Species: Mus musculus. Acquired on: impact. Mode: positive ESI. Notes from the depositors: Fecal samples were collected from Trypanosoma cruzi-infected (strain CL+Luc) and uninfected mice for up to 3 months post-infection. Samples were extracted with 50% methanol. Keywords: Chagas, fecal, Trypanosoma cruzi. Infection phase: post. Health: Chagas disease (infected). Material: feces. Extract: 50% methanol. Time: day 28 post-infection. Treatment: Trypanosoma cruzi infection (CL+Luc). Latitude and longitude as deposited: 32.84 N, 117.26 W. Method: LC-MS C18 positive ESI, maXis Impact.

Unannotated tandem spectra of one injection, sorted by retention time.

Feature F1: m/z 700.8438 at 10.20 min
ions = [(87.049, 27), (89.064, 27), (99.085, 40), (115.080, 44), (117.095, 100), (133.091, 38), (157.126, 46), (175.137, 88), (233.177, 45), (389.252, 38), (405.249, 33), (417.265, 22), (419.263, 30), (424.275, 23), (433.279, 27), (446.286, 31), (447.293, 43), (453.297, 24), (463.290, 25), (477.305, 36), (491.321, 31), (505.336, 35), (535.346, 33), (549.361, 26), (563.378, 36), (579.371, 29), (593.388, 25), (621.420, 35), (637.412, 26), (651.427, 30), (665.443, 23), (679.461, 32), (695.456, 32), (697.466, 38), (697.801, 47), (698.135, 24)]

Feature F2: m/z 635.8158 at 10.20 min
ions = [(115.080, 32), (117.095, 87), (157.126, 32), (175.137, 62), (186.128, 26), (233.178, 31), (313.201, 29), (331.210, 32), (361.222, 47), (366.234, 29), (371.243, 29), (380.247, 33), (389.253, 87), (395.253, 38), (409.271, 40), (419.263, 63), (424.274, 52), (433.278, 32), (438.290, 32), (447.294, 100), (448.297, 30), (453.294, 50), (467.310, 27), (477.305, 59), (482.317, 44), (505.336, 81), (506.339, 30), (511.337, 31), (535.345, 50), (563.377, 70), (593.387, 60), (621.419, 77)]

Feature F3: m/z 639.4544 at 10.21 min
ions = [(99.086, 32), (117.096, 77), (157.127, 31), (175.137, 54), (313.200, 29), (331.212, 35), (361.222, 46), (366.232, 29), (371.242, 27), (380.249, 44), (389.253, 75), (395.254, 48), (409.270, 45), (419.263, 64), (424.274, 57), (433.279, 30), (438.290, 44), (447.295, 100), (448.298, 27), (453.295, 61), (453.797, 32), (467.311, 37), (477.305, 54), (482.317, 56), (482.819, 30), (505.335, 76), (511.338, 35), (535.346, 49), (563.377, 70), (593.389, 51), (621.418, 80), (622.423, 30)]

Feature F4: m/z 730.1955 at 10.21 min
ions = [(87.050, 23), (99.086, 35), (115.081, 32), (117.096, 100), (133.090, 42), (157.126, 37), (166.094, 22), (175.137, 86), (177.116, 25), (186.128, 32), (233.178, 39), (349.185, 39), (380.248, 21), (389.246, 57), (407.226, 31), (418.257, 25), (438.291, 28), (447.291, 66), (465.269, 23), (476.300, 21), (505.333, 72), (506.337, 21), (523.306, 21), (534.340, 27), (563.373, 78), (581.351, 26), (592.381, 24), (621.415, 63), (622.423, 21), (639.396, 34), (679.460, 57), (680.466, 23), (697.435, 38), (726.483, 37), (726.818, 39), (727.152, 33)]

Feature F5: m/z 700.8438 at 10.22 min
ions = [(87.049, 29), (89.064, 25), (99.085, 44), (115.080, 33), (117.096, 100), (133.090, 46), (157.126, 39), (175.137, 71), (177.118, 24), (233.178, 43), (371.243, 22), (377.216, 23), (389.254, 41), (403.250, 24), (432.271, 27), (433.279, 31), (435.261, 25), (447.294, 59), (461.292, 27), (490.315, 26), (491.320, 26), (493.299, 27), (505.336, 53), (519.334, 24), (549.362, 25), (551.342, 24), (563.376, 40), (607.401, 23), (609.384, 26), (621.420, 47), (665.442, 22), (667.424, 34), (679.461, 46), (681.445, 25), (697.467, 25), (697.801, 28)]

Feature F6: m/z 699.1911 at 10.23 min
ions = [(87.049, 23), (99.085, 34), (115.080, 35), (117.096, 100), (133.090, 40), (157.126, 47), (175.137, 73), (177.117, 21), (233.177, 39), (377.217, 30), (380.248, 22), (389.253, 46), (403.251, 27), (432.272, 31), (433.280, 28), (435.257, 26), (438.289, 24), (447.295, 61), (461.294, 28), (490.314, 29), (491.318, 27), (505.335, 50), (519.331, 25), (548.356, 25), (549.361, 21), (551.341, 24), (563.376, 54), (607.403, 23), (609.381, 27), (621.420, 48), (665.445, 25), (667.426, 34), (679.461, 43), (696.796, 54), (697.128, 70), (697.466, 61)]

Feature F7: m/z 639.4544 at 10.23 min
ions = [(117.096, 75), (175.136, 47), (233.178, 32), (313.202, 34), (331.212, 33), (361.222, 43), (366.233, 38), (371.241, 31), (380.247, 44), (389.252, 89), (395.254, 56), (409.269, 41), (419.264, 65), (424.275, 60), (438.290, 32), (447.294, 100), (453.295, 65), (467.312, 37), (477.306, 51), (482.315, 46), (491.321, 29), (505.334, 81), (506.340, 29), (511.338, 40), (535.347, 48), (563.377, 75), (593.387, 60), (621.420, 74), (622.423, 29)]

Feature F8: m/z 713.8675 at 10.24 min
ions = [(87.049, 20), (99.085, 30), (115.080, 23), (117.096, 77), (133.090, 29), (157.126, 34), (173.103, 21), (175.137, 59), (233.178, 29), (313.202, 20), (363.200, 30), (371.241, 20), (380.247, 21), (389.252, 52), (396.244, 23), (409.268, 26), (421.243, 25), (425.266, 27), (438.291, 24), (447.293, 63), (454.284, 34), (467.310, 23), (483.305, 29), (505.337, 56), (512.324, 28), (541.346, 23), (563.377, 51), (570.369, 22), (595.367, 26), (621.420, 48), (653.406, 32), (679.461, 52), (687.798, 22), (711.467, 100), (711.806, 93), (712.139, 63)]

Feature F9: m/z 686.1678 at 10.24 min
ions = [(87.049, 26), (99.085, 38), (108.091, 24), (115.080, 36), (117.096, 100), (133.090, 28), (157.126, 50), (175.138, 71), (233.178, 44), (361.222, 23), (389.252, 39), (391.234, 27), (395.256, 25), (419.263, 33), (424.274, 27), (439.282, 25), (447.295, 54), (449.274, 25), (463.291, 23), (477.305, 29), (505.336, 44), (535.347, 28), (549.362, 26), (563.377, 40), (565.355, 25), (593.386, 28), (621.416, 41), (623.398, 26), (651.429, 34), (665.446, 27), (679.458, 39), (681.437, 28), (682.448, 25), (682.790, 32), (683.127, 39), (683.457, 26)]

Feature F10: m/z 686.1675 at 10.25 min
ions = [(87.049, 29), (99.086, 35), (115.080, 41), (117.096, 100), (133.090, 28), (157.127, 49), (175.137, 85), (186.129, 25), (233.178, 45), (389.254, 47), (391.233, 30), (419.263, 33), (433.281, 25), (439.282, 33), (447.294, 65), (449.274, 28), (463.289, 30), (468.303, 33), (477.305, 37), (491.319, 31), (505.336, 57), (507.316, 35), (535.347, 33), (563.378, 56), (565.358, 33), (593.390, 27), (607.406, 25), (621.419, 47), (623.400, 35), (651.430, 33), (665.449, 27), (679.464, 49), (681.441, 39), (682.792, 25), (683.126, 29), (683.457, 28)]

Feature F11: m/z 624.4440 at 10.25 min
ions = [(117.096, 71), (157.127, 28), (175.137, 43), (313.202, 32), (331.211, 27), (371.243, 29), (373.240, 34), (375.238, 61), (380.249, 40), (389.254, 85), (402.262, 53), (409.270, 30), (431.284, 49), (433.280, 68), (438.291, 39), (447.295, 100), (460.303, 47), (460.805, 28), (467.311, 24), (489.322, 45), (491.320, 63), (505.337, 84), (518.347, 29), (549.363, 56), (563.379, 73), (607.405, 58), (621.419, 82), (622.029, 29), (622.423, 29)]

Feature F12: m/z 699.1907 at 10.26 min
ions = [(87.049, 22), (99.086, 34), (115.080, 28), (117.096, 77), (133.091, 33), (151.090, 25), (157.127, 38), (175.137, 64), (233.179, 37), (313.203, 22), (319.176, 21), (374.232, 20), (377.217, 26), (380.249, 23), (389.255, 50), (403.250, 26), (409.270, 25), (432.274, 32), (433.277, 21), (435.260, 25), (438.292, 22), (447.296, 61), (461.294, 33), (490.316, 35), (493.300, 30), (505.337, 53), (519.336, 29), (551.343, 26), (563.378, 50), (609.384, 29), (621.419, 50), (667.427, 32), (679.461, 49), (696.796, 81), (697.132, 100), (697.466, 63)]

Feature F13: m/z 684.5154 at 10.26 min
ions = [(99.086, 35), (115.080, 37), (117.096, 100), (133.091, 26), (157.126, 47), (175.137, 86), (186.129, 24), (233.178, 45), (313.201, 25), (381.241, 25), (389.254, 55), (391.233, 32), (409.268, 29), (410.260, 34), (419.263, 26), (433.280, 30), (438.290, 26), (439.283, 41), (447.295, 63), (449.274, 26), (468.302, 42), (491.321, 29), (497.323, 34), (505.336, 55), (507.317, 26), (526.346, 24), (563.378, 47), (565.355, 29), (621.419, 48), (623.402, 34), (665.447, 28), (679.462, 58), (681.441, 46), (682.121, 41), (682.452, 63), (682.792, 40)]

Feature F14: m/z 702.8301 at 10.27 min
ions = [(99.086, 41), (117.096, 79), (133.091, 41), (151.089, 41), (157.109, 34), (157.126, 51), (175.137, 57), (186.128, 32), (233.178, 38), (313.202, 43), (319.175, 34), (374.231, 35), (377.216, 47), (380.249, 44), (389.254, 76), (403.252, 52), (409.268, 47), (432.274, 65), (433.280, 40), (435.259, 45), (438.291, 45), (447.296, 100), (461.294, 70), (461.796, 33), (467.310, 40), (490.316, 65), (490.816, 33), (505.337, 82), (519.336, 53), (548.356, 48), (551.342, 40), (563.378, 76), (609.383, 43), (621.420, 77), (667.426, 54), (679.461, 75)]

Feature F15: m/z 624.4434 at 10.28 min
ions = [(99.085, 29), (117.096, 66), (175.137, 45), (233.178, 26), (313.201, 40), (331.213, 31), (371.243, 27), (373.241, 37), (375.238, 56), (380.250, 37), (389.254, 90), (402.263, 51), (409.271, 44), (431.284, 61), (433.280, 80), (438.290, 33), (447.296, 100), (460.305, 54), (467.310, 34), (489.324, 49), (491.320, 58), (505.338, 86), (506.339, 28), (518.346, 29), (549.364, 57), (563.379, 72), (607.405, 69), (621.419, 85), (622.032, 27), (622.423, 25)]

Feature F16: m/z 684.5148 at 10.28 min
ions = [(87.050, 24), (99.086, 40), (115.080, 34), (117.096, 100), (157.127, 44), (175.137, 73), (177.117, 27), (233.180, 42), (313.203, 27), (371.243, 25), (381.242, 27), (389.253, 64), (391.234, 42), (409.269, 34), (410.262, 30), (438.288, 29), (439.281, 43), (447.296, 73), (449.275, 35), (467.310, 26), (468.302, 43), (497.324, 39), (505.336, 54), (507.317, 30), (526.343, 26), (555.367, 25), (563.379, 52), (565.359, 31), (621.420, 64), (623.402, 35), (665.447, 25), (679.463, 57), (681.445, 51), (682.122, 53), (682.454, 74), (682.791, 50)]

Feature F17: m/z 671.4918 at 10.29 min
ions = [(87.049, 32), (99.086, 34), (115.080, 36), (117.096, 100), (133.091, 28), (157.127, 48), (175.137, 73), (233.178, 49), (347.207, 31), (389.254, 59), (405.249, 46), (409.269, 29), (417.269, 31), (419.265, 36), (433.282, 39), (446.286, 34), (447.295, 85), (463.289, 34), (475.308, 29), (477.305, 31), (491.321, 32), (504.331, 27), (505.337, 59), (521.330, 40), (549.361, 29), (563.379, 67), (579.373, 38), (593.386, 26), (621.421, 59), (637.417, 50), (651.429, 35), (665.447, 29), (668.451, 51)]

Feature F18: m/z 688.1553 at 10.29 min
ions = [(99.085, 41), (115.080, 33), (117.096, 99), (133.091, 32), (157.126, 44), (175.137, 73), (186.128, 37), (233.179, 33), (313.201, 36), (333.192, 33), (380.249, 39), (381.240, 49), (389.254, 82), (391.234, 50), (409.269, 51), (410.262, 54), (433.279, 33), (438.289, 45), (439.281, 66), (447.295, 100), (449.276, 48), (467.312, 44), (468.302, 72), (468.804, 34), (497.324, 56), (497.825, 31), (505.337, 89), (507.316, 38), (526.345, 56), (555.366, 34), (563.379, 80), (565.358, 37), (621.419, 88), (623.402, 47), (679.461, 79), (681.442, 65)]

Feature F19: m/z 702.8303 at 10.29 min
ions = [(99.085, 37), (117.095, 69), (133.091, 41), (151.090, 30), (157.126, 35), (175.137, 62), (186.128, 31), (233.178, 34), (313.203, 36), (319.176, 29), (331.213, 29), (371.243, 35), (374.230, 34), (377.218, 43), (380.249, 42), (389.254, 73), (403.254, 46), (409.270, 57), (432.274, 53), (435.260, 39), (438.292, 44), (447.295, 100), (461.294, 61), (467.311, 32), (490.314, 63), (505.336, 72), (519.337, 54), (548.358, 46), (551.343, 34), (563.378, 70), (609.387, 37), (621.420, 75), (622.425, 29), (667.425, 50), (679.460, 73), (680.467, 29)]

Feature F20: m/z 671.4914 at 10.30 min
ions = [(87.050, 32), (99.086, 40), (115.080, 42), (117.096, 100), (133.090, 29), (157.127, 43), (175.137, 79), (186.129, 27), (233.178, 36), (313.202, 27), (347.207, 29), (380.247, 26), (388.246, 29), (389.254, 64), (405.248, 43), (409.270, 34), (417.266, 34), (433.278, 32), (438.290, 28), (446.288, 37), (447.294, 75), (463.291, 48), (475.308, 40), (491.322, 34), (504.328, 31), (505.337, 72), (521.331, 48), (549.363, 26), (563.377, 65), (579.373, 42), (607.405, 29), (621.419, 62), (637.414, 51), (651.430, 31), (665.447, 31)]

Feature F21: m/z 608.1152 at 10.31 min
ions = [(99.085, 14), (108.091, 12), (115.080, 15), (117.096, 39), (157.109, 15), (157.125, 12), (175.137, 37), (186.128, 18), (233.178, 22), (313.202, 28), (331.213, 26), (351.229, 23), (371.244, 25), (380.249, 32), (380.750, 15), (389.254, 73), (390.258, 15), (409.270, 41), (409.772, 16), (429.286, 14), (438.291, 39), (438.793, 19), (447.296, 100), (448.299, 25), (467.312, 35), (467.813, 14), (496.333, 25), (496.836, 14), (505.337, 81), (506.341, 21), (525.354, 19), (554.371, 12), (563.378, 67), (564.380, 20)]

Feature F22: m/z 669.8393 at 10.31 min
ions = [(99.086, 37), (115.080, 36), (117.096, 100), (133.091, 28), (157.126, 45), (175.137, 82), (233.179, 50), (313.201, 28), (347.208, 34), (380.249, 30), (388.247, 34), (389.254, 60), (405.249, 46), (409.271, 37), (417.268, 41), (433.280, 30), (438.289, 35), (446.287, 48), (447.294, 89), (463.291, 48), (467.312, 25), (475.309, 40), (477.306, 30), (491.321, 25), (504.331, 40), (505.336, 72), (521.332, 43), (533.350, 29), (563.378, 62), (579.373, 36), (593.389, 28), (621.419, 65), (637.419, 48), (651.432, 28), (665.446, 29)]

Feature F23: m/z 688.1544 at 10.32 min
ions = [(99.086, 34), (117.096, 99), (157.127, 43), (175.137, 68), (233.179, 40), (313.201, 37), (331.213, 33), (333.191, 34), (371.242, 36), (380.247, 44), (381.239, 42), (389.253, 81), (391.232, 57), (409.271, 55), (410.262, 58), (438.287, 55), (439.282, 69), (439.782, 37), (447.295, 100), (449.275, 48), (467.311, 47), (468.303, 76), (468.803, 37), (497.323, 66), (505.336, 88), (507.315, 38), (526.344, 44), (526.848, 36), (555.365, 42), (563.377, 83), (565.359, 36), (621.418, 81), (623.402, 50), (679.460, 84), (680.464, 34), (681.443, 66)]

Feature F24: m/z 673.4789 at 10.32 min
ions = [(115.080, 31), (117.096, 69), (157.127, 36), (175.137, 53), (186.129, 30), (313.201, 31), (347.206, 36), (359.228, 31), (380.249, 37), (388.247, 41), (389.253, 76), (405.248, 48), (409.271, 48), (417.268, 50), (433.280, 30), (438.291, 42), (446.289, 68), (447.295, 100), (463.290, 43), (467.312, 33), (475.310, 60), (475.810, 30), (504.330, 47), (505.336, 81), (521.331, 33), (533.350, 36), (563.379, 73), (579.373, 42), (621.422, 69), (637.416, 50), (665.444, 29)]

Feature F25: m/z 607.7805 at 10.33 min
ions = [(99.086, 12), (117.096, 38), (157.109, 18), (157.126, 16), (175.137, 33), (186.129, 19), (233.179, 16), (313.202, 27), (331.212, 27), (351.229, 22), (371.245, 21), (380.251, 29), (380.751, 14), (389.253, 75), (390.256, 16), (409.269, 43), (409.773, 19), (429.287, 16), (438.292, 42), (438.794, 24), (445.280, 12), (447.295, 100), (448.300, 24), (467.313, 34), (467.814, 22), (487.329, 12), (496.333, 23), (496.832, 15), (503.321, 12), (505.336, 77), (506.340, 21), (525.354, 21), (563.378, 70), (564.383, 19)]

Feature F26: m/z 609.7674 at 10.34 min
ions = [(117.096, 42), (157.108, 20), (175.138, 31), (186.129, 16), (233.179, 22), (313.202, 27), (331.213, 27), (342.223, 17), (351.229, 27), (371.244, 26), (380.250, 38), (380.751, 15), (389.254, 82), (390.258, 17), (409.270, 46), (409.770, 21), (429.286, 14), (438.290, 55), (438.793, 22), (447.295, 100), (448.300, 25), (467.311, 41), (467.814, 21), (496.334, 28), (496.836, 17), (503.321, 13), (505.336, 88), (506.340, 25), (525.353, 22), (554.376, 14), (563.378, 76), (564.381, 22), (603.412, 13)]

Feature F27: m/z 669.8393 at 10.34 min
ions = [(99.085, 33), (115.081, 35), (117.096, 100), (133.090, 31), (157.127, 50), (175.137, 68), (186.129, 29), (233.178, 47), (313.202, 32), (331.212, 26), (347.208, 35), (359.226, 26), (380.249, 32), (388.246, 42), (389.254, 72), (405.249, 55), (409.270, 42), (417.267, 46), (438.291, 34), (446.290, 47), (447.295, 92), (463.290, 52), (467.312, 32), (475.310, 45), (496.332, 26), (504.330, 35), (505.336, 81), (521.331, 42), (533.352, 31), (563.379, 72), (564.382, 26), (579.374, 46), (621.420, 72), (637.416, 59)]

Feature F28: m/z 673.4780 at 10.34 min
ions = [(99.086, 38), (117.096, 82), (133.091, 33), (175.138, 57), (186.128, 30), (233.179, 32), (313.203, 34), (347.207, 39), (359.225, 34), (380.249, 43), (388.246, 58), (389.254, 84), (405.249, 60), (409.269, 55), (417.268, 60), (438.291, 57), (446.289, 75), (447.295, 100), (463.290, 51), (467.312, 40), (475.308, 66), (475.810, 32), (504.331, 56), (505.338, 87), (521.333, 42), (533.350, 39), (562.372, 32), (563.379, 85), (579.372, 38), (621.421, 86), (637.414, 59)]

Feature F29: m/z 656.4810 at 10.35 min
ions = [(99.086, 43), (115.080, 32), (117.096, 100), (157.127, 43), (175.137, 76), (186.128, 32), (233.178, 55), (313.202, 34), (331.213, 36), (361.223, 44), (366.232, 34), (380.249, 30), (389.254, 83), (395.254, 39), (409.271, 42), (419.263, 63), (424.275, 52), (438.290, 40), (447.296, 97), (453.297, 47), (467.312, 38), (477.307, 62), (482.319, 40), (505.338, 79), (511.336, 36), (535.346, 58), (540.359, 29), (563.377, 76), (564.381, 29), (593.391, 62), (621.420, 86), (651.429, 74), (653.441, 36)]

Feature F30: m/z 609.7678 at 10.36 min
ions = [(117.096, 39), (157.109, 19), (157.124, 13), (175.137, 29), (186.129, 17), (233.177, 17), (313.201, 26), (331.211, 28), (351.228, 24), (371.243, 27), (380.249, 38), (380.750, 13), (389.253, 85), (390.256, 18), (409.270, 47), (409.772, 22), (429.283, 17), (438.290, 40), (438.792, 23), (447.295, 100), (448.297, 26), (467.311, 46), (467.813, 20), (496.333, 31), (496.835, 13), (503.321, 13), (505.336, 79), (506.339, 21), (525.353, 21), (525.855, 14), (554.374, 12), (563.378, 71), (564.379, 24)]

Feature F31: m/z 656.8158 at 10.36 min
ions = [(87.049, 25), (99.086, 36), (108.091, 25), (115.080, 35), (117.096, 99), (157.126, 40), (175.137, 74), (233.178, 39), (313.202, 27), (331.211, 30), (361.222, 47), (366.234, 28), (380.250, 28), (389.254, 77), (395.254, 43), (409.266, 38), (419.264, 71), (424.276, 48), (424.775, 27), (438.290, 37), (447.294, 100), (453.296, 39), (467.310, 25), (477.306, 58), (482.318, 51), (505.336, 95), (511.338, 32), (535.348, 48), (563.377, 75), (564.380, 27), (593.388, 59), (621.418, 73), (651.429, 74)]

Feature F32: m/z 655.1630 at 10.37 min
ions = [(87.050, 27), (99.085, 29), (115.080, 28), (117.096, 93), (157.109, 24), (157.126, 36), (175.137, 75), (233.178, 38), (313.201, 25), (331.212, 27), (361.222, 44), (371.242, 25), (380.251, 26), (389.253, 70), (395.254, 40), (409.269, 36), (419.263, 59), (424.274, 48), (438.291, 38), (447.295, 100), (453.297, 47), (467.309, 32), (477.305, 56), (482.318, 43), (482.819, 25), (505.336, 81), (511.338, 38), (535.347, 52), (540.358, 25), (563.377, 71), (593.387, 55), (621.421, 66), (622.425, 24), (651.430, 65), (652.440, 38)]

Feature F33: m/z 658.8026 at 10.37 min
ions = [(99.086, 35), (117.096, 88), (157.126, 36), (175.137, 54), (233.179, 34), (313.201, 38), (361.221, 43), (366.233, 39), (371.243, 34), (380.250, 45), (389.254, 85), (395.255, 49), (409.269, 50), (419.264, 61), (424.274, 77), (438.290, 53), (447.294, 100), (453.296, 76), (453.799, 38), (467.312, 48), (477.304, 58), (482.316, 59), (482.819, 32), (505.336, 93), (511.338, 55), (535.348, 51), (540.358, 36), (563.379, 86), (593.388, 58), (621.418, 89), (651.430, 76)]

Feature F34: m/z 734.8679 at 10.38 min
ions = [(87.050, 19), (99.086, 39), (115.080, 28), (117.096, 100), (133.090, 37), (157.127, 44), (175.137, 73), (177.117, 21), (186.127, 17), (233.178, 38), (389.252, 26), (419.263, 20), (433.280, 17), (439.282, 18), (447.294, 36), (454.288, 17), (477.306, 17), (491.320, 20), (505.335, 32), (512.325, 17), (541.348, 19), (549.365, 19), (563.378, 22), (593.387, 17), (595.369, 17), (607.401, 20), (621.416, 33), (651.429, 17), (665.447, 21), (679.459, 30), (709.472, 19), (711.451, 22), (723.487, 19), (731.155, 31), (731.488, 39), (731.821, 29)]

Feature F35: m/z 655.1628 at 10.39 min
ions = [(87.049, 28), (99.085, 35), (115.080, 36), (117.095, 93), (157.126, 39), (175.137, 62), (186.129, 28), (233.178, 38), (313.201, 30), (331.212, 26), (361.221, 48), (366.231, 32), (371.243, 30), (380.249, 32), (389.253, 79), (395.253, 41), (409.268, 47), (419.263, 64), (424.274, 52), (433.279, 27), (438.289, 41), (447.294, 100), (448.298, 27), (453.295, 54), (477.304, 61), (482.316, 47), (505.335, 80), (511.339, 31), (535.346, 54), (563.378, 75), (593.387, 61), (621.420, 76), (651.428, 76), (652.435, 34)]

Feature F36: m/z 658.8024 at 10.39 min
ions = [(99.085, 30), (117.096, 71), (157.126, 33), (175.137, 50), (233.177, 33), (313.201, 39), (361.222, 51), (366.231, 44), (371.243, 38), (380.248, 48), (389.252, 92), (395.253, 55), (409.269, 59), (419.262, 70), (424.274, 65), (424.775, 32), (438.290, 55), (447.294, 100), (448.298, 34), (453.295, 72), (453.795, 31), (467.311, 48), (477.305, 60), (482.316, 51), (496.332, 31), (505.335, 79), (511.336, 51), (535.346, 51), (540.358, 30), (563.378, 79), (593.389, 53), (621.419, 86), (651.429, 71)]

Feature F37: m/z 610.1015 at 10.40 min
ions = [(117.096, 44), (157.108, 18), (175.137, 36), (186.128, 24), (233.177, 18), (313.201, 35), (331.212, 32), (351.227, 29), (371.243, 28), (380.248, 42), (380.751, 19), (389.253, 83), (390.255, 19), (409.269, 55), (409.771, 23), (429.286, 21), (438.290, 50), (438.793, 26), (447.294, 100), (448.298, 25), (467.310, 43), (467.813, 27), (487.325, 13), (496.331, 36), (496.833, 21), (503.319, 16), (505.335, 76), (506.338, 23), (525.353, 17), (554.369, 14), (563.376, 68), (564.382, 28), (603.409, 13)]

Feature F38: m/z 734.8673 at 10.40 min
ions = [(87.049, 28), (99.085, 36), (115.079, 43), (117.096, 100), (133.090, 37), (157.126, 44), (175.137, 87), (177.117, 23), (186.128, 23), (233.178, 37), (363.201, 20), (389.251, 34), (409.270, 27), (421.243, 21), (425.264, 30), (433.278, 22), (438.292, 23), (447.294, 52), (454.286, 28), (483.310, 23), (491.319, 25), (505.335, 47), (512.326, 24), (563.378, 37), (595.366, 27), (621.419, 42), (622.423, 22), (653.408, 30), (665.447, 24), (667.426, 23), (679.461, 54), (711.450, 27), (723.489, 22), (731.155, 31), (731.485, 39), (731.820, 31)]

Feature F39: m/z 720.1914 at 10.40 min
ions = [(87.050, 30), (99.085, 36), (108.090, 27), (115.081, 38), (117.095, 100), (133.091, 40), (157.127, 57), (175.136, 91), (186.128, 27), (233.178, 44), (389.251, 37), (409.268, 24), (419.264, 29), (433.277, 28), (435.259, 25), (446.286, 25), (447.296, 45), (461.293, 24), (463.289, 25), (477.305, 30), (491.319, 26), (505.336, 39), (511.338, 24), (535.348, 24), (563.374, 38), (607.398, 24), (609.383, 24), (621.417, 36), (651.429, 29), (665.443, 26), (667.425, 27), (679.459, 34), (695.457, 29), (709.470, 33), (716.810, 48), (717.146, 38)]

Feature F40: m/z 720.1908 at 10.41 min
ions = [(87.049, 31), (89.065, 22), (99.085, 41), (115.080, 39), (117.096, 100), (133.091, 37), (151.090, 22), (157.126, 47), (175.137, 66), (233.178, 38), (389.253, 33), (403.252, 26), (409.270, 24), (432.271, 27), (433.277, 27), (435.258, 24), (438.290, 25), (447.294, 53), (463.290, 24), (477.306, 23), (490.316, 27), (491.317, 25), (505.335, 40), (519.333, 25), (549.359, 23), (551.340, 23), (563.375, 37), (609.383, 24), (621.418, 40), (665.445, 24), (667.424, 28), (679.460, 39), (709.469, 26), (716.477, 27), (716.814, 36), (717.146, 36)]
